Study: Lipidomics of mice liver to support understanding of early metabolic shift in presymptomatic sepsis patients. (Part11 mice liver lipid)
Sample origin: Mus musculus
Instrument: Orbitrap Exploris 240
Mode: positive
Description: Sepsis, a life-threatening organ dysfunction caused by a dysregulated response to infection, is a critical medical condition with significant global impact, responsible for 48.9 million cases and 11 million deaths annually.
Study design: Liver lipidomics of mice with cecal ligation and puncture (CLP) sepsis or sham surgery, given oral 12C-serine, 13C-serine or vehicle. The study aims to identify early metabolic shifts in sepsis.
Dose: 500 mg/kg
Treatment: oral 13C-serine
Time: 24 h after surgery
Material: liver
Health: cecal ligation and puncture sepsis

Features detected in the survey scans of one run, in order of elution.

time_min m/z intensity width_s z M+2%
1.29 688.521 1.5e5 4 1 -
1.30 370.295 4.2e5 4 1 -
1.30 572.372 3.0e5 4 1 -
1.30 227.128 1.4e5 3 - -
1.30 398.327 1.2e5 3 - -
1.31 400.342 9.2e5 5 1 -
1.31 293.248 1.7e5 5 - -
1.32 580.360 4.3e5 4 1 -
1.33 534.295 9.3e5 3 1 -
1.33 317.247 6.2e5 3 - -
1.33 442.368 5.3e5 3 - -
1.33 478.329 4.4e5 3 1 -
1.33 650.264 4.3e5 3 1 -
1.33 357.240 3.6e5 3 - -
1.33 600.468 3.5e5 3 1 -
1.33 285.221 3.2e5 3 - -
1.33 648.279 3.0e5 3 - -
1.33 515.313 2.9e5 3 - -
1.33 380.316 2.4e5 3 - -
1.33 371.241 2.3e5 4 - -
1.33 538.310 2.0e5 5 - -
1.33 570.263 1.9e5 3 - -
1.33 564.315 1.7e5 4 - -
1.33 702.536 1.6e5 3 - -
1.33 227.449 1.6e5 4 - -
1.33 616.288 1.5e5 4 - -
1.33 980.594 1.5e5 4 - -
1.33 586.309 1.4e5 4 - -
1.33 892.541 1.3e5 17 - -
1.33 565.354 1.2e5 6 - -
1.33 587.368 1.2e5 7 - -
1.35 580.292 1.1e6 4 1 -
1.35 606.296 9.1e5 3 1 -
1.35 302.305 3.6e5 3 - -
1.35 650.439 3.2e5 4 1 -
1.35 632.254 1.9e5 4 - -
1.35 622.270 1.8e5 3 - -
1.35 236.168 1.8e5 3 - -
1.35 636.388 1.8e5 5 - -
1.35 710.250 1.6e5 4 - -
